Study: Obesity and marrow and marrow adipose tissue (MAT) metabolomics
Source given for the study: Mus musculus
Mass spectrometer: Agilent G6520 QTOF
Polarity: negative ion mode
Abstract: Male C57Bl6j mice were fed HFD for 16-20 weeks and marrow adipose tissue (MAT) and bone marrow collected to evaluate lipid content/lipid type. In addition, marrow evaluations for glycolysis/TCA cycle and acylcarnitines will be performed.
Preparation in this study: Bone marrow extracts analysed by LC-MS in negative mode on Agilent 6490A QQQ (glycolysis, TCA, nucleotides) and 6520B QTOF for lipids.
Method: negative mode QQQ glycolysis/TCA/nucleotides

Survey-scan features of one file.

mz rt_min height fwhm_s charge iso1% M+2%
522.425 10.85 1.4e3 48 - - -
165.001 10.85 1.4e3 18 - - -
296.926 10.85 9.9e2 17 - - -
374.991 10.85 9.5e2 20 - - -
484.813 10.85 9.3e2 38 - - -
330.964 10.85 9.3e2 14 - - -
353.003 10.86 2.9e3 26 - - -
292.988 10.86 1.3e3 25 - - -
310.992 10.86 1.2e3 10 - - -
400.928 10.86 1.1e3 13 - - -
522.862 10.86 8.2e2 6 - - -
193.036 10.88 2.6e3 31 - - -
444.902 10.88 9.1e2 43 - - -
846.775 10.88 8.9e2 13 - - -
532.900 10.90 1.4e3 47 - - -
294.960 10.90 1.0e3 14 - - -
494.907 10.90 9.7e2 17 - - -
444.893 10.90 9.5e2 7 - - -
498.904 10.91 1.2e3 7 - - -
241.217 10.91 9.0e2 69 - - -
556.936 10.91 8.3e2 24 - - -
182.031 10.93 1.8e3 25 - - -
634.839 10.93 1.2e3 19 - - -
656.829 10.93 9.4e2 7 - - -
268.940 10.95 1.7e3 19 - - -
231.060 10.95 9.8e2 11 - - -
290.972 10.95 9.5e2 25 - - -
436.968 10.95 8.0e2 15 - - -
458.908 10.96 2.6e3 30 - - -
294.964 10.96 1.1e3 5 - - -
846.755 10.96 9.0e2 13 - - -
231.063 10.96 8.7e2 26 - - -
388.933 10.96 8.5e2 14 - - -
247.979 10.96 8.4e2 10 - - -
282.937 10.98 8.3e2 7 - - -
250.981 11.00 1.4e3 22 - - -
468.943 11.00 1.2e3 8 - - -
470.857 11.00 1.2e3 13 - - -
125.023 11.00 9.3e2 30 - - -
546.823 11.00 9.1e2 7 - - -
268.936 11.01 1.8e3 12 - - -
96.020 11.01 1.3e3 27 - - -
452.895 11.01 1.0e3 37 - - -
306.933 11.03 2.1e3 35 - - -
354.858 11.03 1.4e3 5 - - -
176.983 11.03 1.4e3 25 - - -
482.872 11.03 1.2e3 17 - - -
518.787 11.03 1.1e3 19 - - -
379.015 11.03 1.0e3 5 - - -
182.923 11.03 1.0e3 30 - - -
574.819 11.03 1.0e3 10 - - -
558.776 11.03 8.6e2 8 - - -
586.827 11.03 8.0e2 7 - - -
652.785 11.03 7.9e2 8 - - -
294.904 11.05 2.8e3 33 - - -
434.866 11.05 2.6e3 32 - - -
492.826 11.05 1.7e3 32 - - -
510.772 11.05 1.5e3 32 - - -
508.777 11.05 1.4e3 28 - - -
282.932 11.05 1.1e3 10 - - -
444.820 11.05 1.0e3 39 - - -
518.862 11.05 9.9e2 18 - - -
580.820 11.05 9.1e2 20 - - -
718.762 11.05 8.6e2 31 - - -
486.886 11.05 8.2e2 6 - - -
280.896 11.06 2.6e3 35 - - -
258.849 11.06 2.2e3 24 - - -
516.862 11.06 2.0e3 13 - - -
516.789 11.06 1.9e3 15 - - -
306.854 11.06 1.8e3 36 - - -
468.782 11.06 1.8e3 33 - - -
248.895 11.06 1.8e3 31 - - -
470.778 11.06 1.7e3 36 - - -
162.959 11.06 1.6e3 19 - - -
412.820 11.06 1.6e3 40 - - -
288.890 11.06 1.5e3 31 - - -
364.813 11.06 1.3e3 34 - - -
322.886 11.06 1.3e3 18 - - -
172.958 11.06 1.1e3 17 - - -
532.816 11.06 1.0e3 24 - - -
526.740 11.06 9.7e2 27 - - -
486.812 11.06 9.5e2 13 - - -
298.842 11.06 9.1e2 38 - - -
588.835 11.06 8.7e2 16 - - -
714.796 11.06 8.5e2 13 - - -
326.905 11.06 8.4e2 14 - - -
239.584 11.06 8.3e2 15 - - -
402.969 11.06 8.1e2 24 - - -
180.926 11.08 2.9e3 31 - - -
238.886 11.08 2.8e3 29 - - -
386.860 11.08 2.2e3 38 - - -
200.889 11.08 1.9e3 27 - - -
416.900 11.08 1.7e3 33 - - -
346.848 11.08 1.5e3 37 - - -
494.823 11.08 1.4e3 29 - - -
506.834 11.08 1.3e3 22 - - -
446.821 11.08 9.7e2 6 - - -
468.936 11.08 9.1e2 7 - - -
836.669 11.08 9.0e2 15 - - -
247.984 11.08 8.6e2 12 - - -
304.857 11.10 3.3e3 25 - - -
376.908 11.10 2.8e3 31 - - -
344.851 11.10 2.0e3 37 - - -
330.900 11.10 1.7e3 30 - - -
556.784 11.10 1.6e3 16 - - -
388.858 11.10 1.6e3 37 - - -
263.011 11.10 1.5e3 54 - - -
436.863 11.10 1.3e3 26 - - -
622.804 11.10 1.0e3 12 - - -
296.844 11.10 9.6e2 12 - - -
824.725 11.10 8.8e2 37 - - -
253.218 11.11 2.4e3 227 - - -
392.857 11.11 2.2e3 35 - - -
410.822 11.11 2.2e3 31 - - -
362.816 11.11 1.4e3 25 - - -
564.794 11.11 1.4e3 20 - - -
370.893 11.11 1.3e3 17 - - -
568.733 11.11 1.0e3 19 - - -
198.892 11.13 2.7e3 29 - - -
264.927 11.13 1.7e3 29 - - -
450.976 11.13 1.7e3 20 - - -
452.813 11.13 1.5e3 30 - - -
540.908 11.13 1.4e3 22 - - -
404.808 11.13 1.3e3 36 - - -
574.747 11.13 1.2e3 41 - - -
710.748 11.13 1.2e3 8 - - -
279.615 11.13 1.2e3 19 - - -
422.772 11.13 1.0e3 40 - - -
834.690 11.13 9.5e2 22 - - -
420.774 11.13 9.4e2 33 - - -
1154.574 11.13 8.5e2 10 - - -
1048.614 11.13 8.1e2 26 - - -
122.968 11.14 2.1e3 53 - - -
207.070 11.14 1.7e3 33 - - -
540.832 11.14 1.7e3 18 - - -
402.810 11.14 1.4e3 34 - - -
462.765 11.14 1.2e3 42 - - -
268.932 11.14 1.1e3 11 - - -
662.754 11.14 1.1e3 16 - - -
556.851 11.14 1.0e3 10 - - -
468.944 11.14 1.0e3 27 - - -
484.807 11.14 9.3e2 12 - - -
730.711 11.14 9.1e2 18 - - -
303.233 11.16 1.6e3 38 - - -
282.895 11.16 1.5e3 17 - - -
460.820 11.16 1.2e3 10 - - -
428.850 11.16 1.2e3 27 - - -
470.853 11.16 1.1e3 19 - - -
269.245 11.16 1.0e3 30 - - -
558.784 11.16 9.8e2 10 - - -
552.782 11.16 8.6e2 37 - - -
380.843 11.16 8.3e2 18 - - -
450.816 11.18 2.2e3 35 - - -
426.855 11.18 2.1e3 32 - - -
240.882 11.18 1.9e3 25 - - -
612.798 11.18 1.4e3 17 - - -
721.901 11.18 9.0e2 17 - - -
720.717 11.18 8.4e2 8 - - -
1048.603 11.18 7.9e2 11 - - -
484.815 11.18 7.9e2 11 - - -
215.033 11.19 2.7e3 4 - - -
256.851 11.19 2.4e3 27 - - -
528.737 11.19 1.3e3 32 - - -
604.799 11.19 1.2e3 18 - - -
598.790 11.19 1.1e3 12 - - -
505.425 11.19 1.1e3 55 - - -
576.744 11.19 1.1e3 20 - - -
624.755 11.19 9.0e2 21 - - -
394.854 11.19 8.7e2 30 - - -
296.237 11.19 8.6e2 22 - - -
788.680 11.19 8.0e2 6 - - -
518.782 11.21 1.4e3 16 - - -
511.400 11.21 1.3e3 75 - - -
1046.614 11.21 1.1e3 24 - - -
728.722 11.21 1.1e3 23 - - -
614.742 11.21 9.3e2 16 - - -
471.349 11.26 1.0e3 28 1 36 -
504.414 11.26 8.3e2 45 - - -
592.468 11.28 2.6e3 57 - - -
567.463 11.29 1.7e3 64 1 42 -
508.850 11.31 1.0e3 10 - - -
720.896 11.33 1.7e3 17 2 73 -
258.848 11.33 1.4e3 25 - - -
296.926 11.33 1.1e3 40 - - -
519.406 11.34 2.8e3 57 - - -
622.754 11.34 8.2e2 19 - - -
164.979 11.34 8.1e2 26 - - -
576.471 11.38 8.3e2 27 - - -
564.789 11.38 8.0e2 11 - - -
460.833 11.39 8.4e2 10 - - -
470.777 11.41 1.0e3 6 - - -
475.379 11.43 2.8e3 31 1 31 -
294.901 11.43 1.3e3 18 - - -
132.029 11.43 1.0e3 4 - - -
517.391 11.44 2.9e3 43 1 43 -
589.448 11.44 1.1e3 58 - - -
520.410 11.46 1.3e3 34 - - -
259.009 11.46 1.1e3 11 - - -
362.900 11.46 9.1e2 8 - - -
504.413 11.46 8.9e2 12 - - -
